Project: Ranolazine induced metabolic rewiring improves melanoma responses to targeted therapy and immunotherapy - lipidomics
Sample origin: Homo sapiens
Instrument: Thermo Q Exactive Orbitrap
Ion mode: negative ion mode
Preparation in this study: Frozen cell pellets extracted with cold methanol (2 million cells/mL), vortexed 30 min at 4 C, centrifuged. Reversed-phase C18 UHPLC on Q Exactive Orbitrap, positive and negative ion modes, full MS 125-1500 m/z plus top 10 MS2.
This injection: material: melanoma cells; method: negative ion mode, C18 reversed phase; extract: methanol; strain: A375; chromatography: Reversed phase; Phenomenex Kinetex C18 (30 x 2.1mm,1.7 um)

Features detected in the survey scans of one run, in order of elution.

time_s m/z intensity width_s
10 221.1042 6.1e3 2
10 242.1842 5.9e3 3
17 708.9675 1.5e5 5
18 832.8713 1.6e5 5
19 298.9237 1.4e5 5
19 404.9711 1.4e5 4
19 656.9969 1.4e5 4
19 446.8982 1.3e5 4
22 195.0381 1.4e5 5
22 527.9704 8.2e4 5
22 178.9063 7.1e4 3
23 426.0225 8.5e4 11
23 505.9890 8.3e4 17
23 256.8765 7.6e4 3
23 337.2363 4.7e4 10
23 138.9136 3.4e4 3
24 299.0063 5.7e4 14
24 174.0011 5.0e4 4
24 206.9671 3.2e4 8
24 142.0216 2.1e4 5
24 162.8925 4.8e4 37
24 160.9612 4.0e4 3
24 176.9351 3.9e4 10
24 220.8995 3.5e4 4
24 160.8917 3.2e4 37
24 164.9562 2.3e4 9
24 354.0616 7.7e4 11
24 140.9979 3.7e4 4
24 156.8938 3.0e4 36
24 158.8921 2.3e4 30
24 171.0055 2.2e4 8
25 317.9767 3.3e4 14
25 164.8945 2.3e4 34
25 463.0125 2.1e4 8
25 218.0351 2.0e4 4
26 165.0400 3.4e4 8
26 346.0561 3.4e4 39
26 418.3259 2.3e4 4
26 173.1035 2.2e4 7
26 506.9917 1.3e4 3
26 276.9409 1.3e4 36
27 160.9345 4.0e4 8
27 211.9288 3.4e4 10
27 398.9820 2.6e4 9
27 159.9382 2.0e4 7
27 295.2279 1.1e4 2
27 298.9431 5.5e4 8
27 209.1290 2.0e4 40
27 176.9802 1.4e4 5
28 212.9270 1.7e4 6
28 202.9027 1.4e4 27
29 285.0732 1.2e4 5
29 280.0359 1.1e4 6
29 613.1401 1.8e4 5
29 194.9550 1.8e4 7
29 213.9259 1.3e4 5
29 288.0663 1.0e4 2
29 197.0427 8.2e3 4
30 135.8936 6.3e4 2
30 192.9580 5.4e4 10
30 180.8587 3.8e4 3
30 662.1023 2.8e4 7
30 174.8601 2.5e4 3
30 177.8592 2.4e4 3
30 178.8582 2.4e4 3
30 137.8907 2.4e4 2
30 540.0539 2.2e4 8
30 302.5337 2.0e4 4
30 607.0780 1.7e4 7
30 176.8582 1.7e4 3
30 270.8458 1.6e4 2
30 182.8608 1.3e4 2
30 412.7865 1.3e4 3
30 206.0013 1.2e4 3
30 215.0513 1.0e4 6
30 272.8427 9.8e3 2
30 141.0113 6.3e4 3
30 272.0890 3.4e4 8
30 210.9309 3.0e4 9
30 141.0342 1.3e4 4
30 308.0816 1.0e4 4
31 283.0287 2.6e4 12
31 268.9832 1.2e4 6
31 136.0392 9.5e3 25
31 174.0012 1.5e4 8
31 255.2219 1.1e4 4
31 158.9881 8.0e3 6
32 168.0018 1.2e5 7
32 189.0387 2.6e4 3
32 318.9745 7.9e3 9
32 221.0816 7.8e3 7
33 317.1971 1.2e4 13
33 329.2338 1.0e4 13
33 270.0033 7.7e3 5
33 314.1976 6.9e3 6
33 333.1922 5.4e3 4
33 164.0205 1.1e4 19
33 417.2133 6.6e3 2
33 328.9847 6.2e3 5
34 199.1083 6.0e3 6
34 187.0092 5.9e3 4
34 180.9227 1.7e4 20
34 174.9461 1.1e4 21
34 182.9206 9.8e3 13
34 386.9432 7.4e3 3
34 432.9482 6.6e3 3
35 255.2467 1.2e4 9
35 209.1179 1.1e4 20
35 206.9057 6.4e3 6
35 137.0597 6.1e3 4
35 251.1289 6.2e3 2
35 297.2801 6.0e3 2
35 401.2183 5.7e3 3
35 296.0825 5.6e3 2
36 191.0821 6.8e3 5
36 157.0348 5.6e3 5
36 285.1711 9.3e3 7
36 325.0787 8.7e3 6
36 195.0659 5.2e3 3
36 127.0752 7.5e3 10
36 171.0056 6.4e3 3
36 174.1128 5.9e3 4
36 287.1867 5.3e3 4
36 203.0291 5.3e3 5
36 144.0557 5.2e3 3
37 182.9496 2.1e4 10
37 130.0579 9.3e3 7
37 128.0705 5.3e3 3
37 207.1023 5.3e3 2
37 255.2470 1.3e4 3
37 318.8512 6.9e3 4
37 143.1066 8.7e4 18
37 231.1243 1.0e4 15
37 176.8582 7.1e3 6
37 214.1082 4.5e3 2
38 175.0870 6.0e3 4
38 289.1664 5.8e3 2
38 270.1647 5.0e3 5
38 134.8935 1.2e5 5
38 311.2958 9.4e3 7
38 297.1344 5.8e3 6
39 212.1289 8.6e3 12
39 188.1286 7.2e3 5
39 255.1241 9.4e3 9
39 230.9770 7.4e3 4
40 304.9396 9.3e3 4
40 299.1866 8.6e3 9
40 257.1507 6.6e3 5
40 162.0187 2.6e4 126
40 221.0667 8.5e3 9
40 238.9103 1.3e4 2
40 239.1400 1.2e4 6
40 237.1495 1.2e4 11
40 373.1302 9.9e3 7
40 171.0767 9.8e3 13
40 456.8470 7.4e3 2
40 140.0818 7.3e3 11
41 157.0861 1.3e5 134
41 200.1367 1.4e4 11
41 163.0755 8.0e3 12
41 163.0391 7.5e3 8
41 362.0507 7.1e3 3
41 272.0891 6.3e3 4
41 147.0553 1.5e4 18
41 187.0607 1.1e4 13
41 417.1320 7.7e4 2
41 441.1666 1.8e4 12
41 285.9324 1.8e4 17
41 417.3965 1.7e4 5
41 417.1017 1.6e4 4
41 228.1239 1.1e4 13
41 198.9049 1.1e4 22
41 127.0500 1.0e4 41
41 146.0812 1.0e4 16
41 313.2388 9.8e3 10
41 169.0498 8.6e3 12
41 226.1446 8.5e3 13
42 491.1932 3.7e4 12
42 190.0978 3.1e4 23
42 153.0659 2.1e4 40
42 316.2128 1.5e4 24
42 142.0499 1.3e4 70
42 417.2341 1.3e4 3
42 161.0710 9.3e3 3
42 151.0754 8.8e3 15
42 289.1663 8.5e3 3
42 174.0664 8.2e3 10
42 172.0971 1.6e4 43
42 269.1509 1.5e4 40
42 367.9354 1.5e4 10
42 165.0548 1.1e4 17
42 253.1442 9.9e3 14
42 193.0864 9.8e3 15
42 285.1348 9.5e3 13
42 250.1197 9.4e3 10
42 180.1022 8.4e3 8
42 327.1816 7.7e3 3
43 150.0662 4.3e4 21
43 193.0976 1.5e4 23
43 210.1244 1.4e4 8
43 137.0596 8.4e3 7
43 311.2953 8.1e3 5
43 131.0602 8.0e3 6
43 127.0137 9.9e3 17
43 209.0928 8.9e3 7
43 156.1020 8.0e3 13
43 389.2189 7.6e3 3
43 143.0451 5.7e4 23
43 167.0817 3.0e4 41
43 157.0972 1.8e4 41
43 182.0815 1.7e4 37
43 223.1448 1.2e4 26
43 234.1246 1.1e4 22
43 177.0661 1.0e4 4
43 359.1718 1.0e4 15
43 269.1034 9.0e3 4
44 169.0974 2.3e4 33
44 208.1086 1.5e4 15
44 185.0924 1.1e4 24
44 220.1088 1.1e4 15
44 218.9987 9.9e3 13
44 203.0292 9.0e3 48
44 142.0862 8.7e3 15
44 405.2855 8.5e3 4
44 141.0910 1.8e4 124
44 146.0713 1.2e4 25
44 293.1759 1.0e4 5
44 139.0501 1.0e4 35
44 289.1295 9.3e3 13
45 151.0866 3.0e4 41
45 126.0548 1.6e4 39
45 171.1130 9.3e3 4
45 283.1554 7.7e3 4
45 174.9917 3.4e4 48
45 158.0894 1.7e4 114
45 416.9127 1.7e4 5
45 455.0652 1.5e4 13
45 255.1240 1.4e4 8
45 253.1808 1.1e4 10
45 139.0390 1.0e4 82
45 246.9811 1.0e4 22
45 299.1864 9.1e3 5
45 241.2235 7.4e3 3
45 153.1023 4.9e4 31
45 206.0929 1.4e4 25
45 236.9481 1.2e4 19
45 358.8695 1.1e4 11
45 187.0092 1.0e4 61
45 130.0578 9.1e3 4
45 593.1223 8.9e3 5
46 178.0978 7.0e4 38
46 137.0709 5.4e4 45
46 183.1131 4.3e4 22
46 140.0706 3.9e4 44
46 130.0398 3.3e4 19
46 125.0708 3.2e4 38
46 197.0926 2.5e4 29
46 154.0863 2.2e4 44
46 165.0660 2.1e4 33
46 179.0817 1.9e4 19
46 132.0555 1.9e4 32
46 213.9079 1.9e4 37
46 212.9100 1.9e4 23
46 222.1244 1.8e4 26
46 168.0657 1.8e4 31
46 166.0976 1.7e4 19
46 152.0706 1.6e4 16
46 170.0814 1.5e4 31
46 192.0772 1.4e4 19
46 186.1128 1.4e4 16
46 188.0822 1.3e4 16
46 174.0664 1.3e4 16
46 168.0769 1.3e4 13
46 216.1238 1.2e4 75
46 314.1975 1.2e4 5
46 183.0767 1.2e4 27
46 136.0504 1.2e4 30
46 165.1024 1.2e4 33
46 148.0757 1.1e4 19
46 212.1287 1.1e4 8
46 209.1542 1.1e4 17
46 198.1130 9.9e3 43
46 271.1554 9.7e3 6
46 199.1082 8.9e3 7
46 271.1915 8.4e3 3
46 257.2125 8.0e3 4
46 188.1285 7.9e3 3
46 144.0556 7.2e3 4
46 213.1239 7.1e3 4
46 143.1066 1.1e5 11
46 390.1317 2.9e4 6
46 148.0505 2.2e4 23
46 417.3943 2.0e4 11
46 141.0658 1.6e4 21
46 248.1404 1.6e4 12
46 194.0929 1.6e4 21
46 347.0403 1.3e4 32
46 224.1402 1.3e4 27
46 221.0665 1.1e4 4
46 245.1396 1.0e4 14
46 228.1600 1.0e4 4
46 234.9693 1.0e4 9
46 152.0819 1.0e4 29
46 147.0189 9.8e3 25
46 239.0670 9.5e3 21
46 221.0816 7.7e3 3
47 136.8905 1.2e5 9
47 455.1114 1.0e5 13
47 715.2758 2.0e4 6
47 484.0580 1.9e4 9
47 230.9771 1.6e4 7
47 211.0973 1.3e4 20
47 133.0395 1.2e4 19
47 613.3746 9.4e3 4
47 387.1663 8.6e3 6
47 214.9053 7.3e3 3
47 395.1078 8.2e4 12
47 251.0924 5.8e4 13
47 439.1364 2.4e4 12
47 534.0939 2.0e4 12
47 174.9539 1.4e4 70
47 203.9041 1.1e4 13
47 232.0613 1.0e4 9
47 394.1148 6.4e4 11
47 400.1414 3.0e4 13
47 176.0821 2.8e4 36
47 416.9215 2.2e4 5
47 137.8907 1.9e4 29
47 197.1290 1.4e4 24
47 174.9332 1.3e4 25
47 473.0558 1.2e4 4
47 257.1505 9.4e3 6
48 420.1298 8.8e4 14
48 181.0975 3.1e4 36
48 211.1083 2.8e4 40
48 207.1134 1.8e4 15
48 195.9052 1.8e4 27
48 170.1178 1.7e4 56
48 134.0348 1.6e4 15
48 212.1036 1.6e4 18
48 168.1021 1.5e4 52
48 287.9942 1.5e4 10
48 135.0552 1.4e4 24
48 225.1241 1.4e4 26
48 182.0928 1.4e4 20
48 203.0929 1.4e4 27
48 475.0715 1.3e4 12
48 283.1663 1.2e4 9
48 723.2619 1.2e4 2
48 389.1826 1.1e4 8
48 171.0766 1.1e4 3
48 305.1612 1.1e4 5
48 161.0710 8.3e3 4
48 483.0566 6.8e4 8
48 417.2502 2.9e4 6
48 195.1133 2.0e4 18
48 139.0866 2.0e4 40
48 336.8879 1.9e4 7
48 482.0607 1.6e4 7
48 162.0663 1.4e4 21
48 169.0610 1.1e4 11
48 398.9828 9.1e3 3
48 440.1403 9.1e3 3
48 161.0446 8.9e3 23
48 231.9783 7.9e3 4
49 194.9052 8.9e4 39
49 180.8588 2.8e4 59
49 417.3897 1.8e4 4
49 236.1403 1.7e4 31
49 255.1351 1.5e4 20
49 205.1089 1.5e4 15
49 154.0975 1.2e4 18
49 211.1447 1.1e4 14
49 191.0931 1.1e4 23
49 236.1040 1.1e4 17
49 178.8835 1.0e4 20
49 157.0609 9.6e3 23
49 171.1129 9.4e3 4
49 166.0612 8.9e3 6
49 180.1021 8.9e3 4
49 165.0184 8.8e3 9
49 228.1239 8.6e3 30
49 163.0390 7.8e3 6
49 418.0456 1.9e4 4
49 416.2611 1.8e4 7
49 156.0656 1.5e4 51
49 192.1136 1.5e4 25
49 204.1138 1.4e4 27
49 221.1291 1.1e4 24
49 206.9056 8.4e3 11
49 142.9430 8.0e3 10
49 343.1755 7.7e3 5
49 301.9062 1.5e4 16
49 459.0616 1.5e4 9
49 154.0499 1.2e4 50
49 254.9589 9.9e3 30
49 191.0819 8.9e3 12
49 256.1998 8.3e3 7
50 136.8905 1.3e5 39
50 135.8936 5.0e4 29
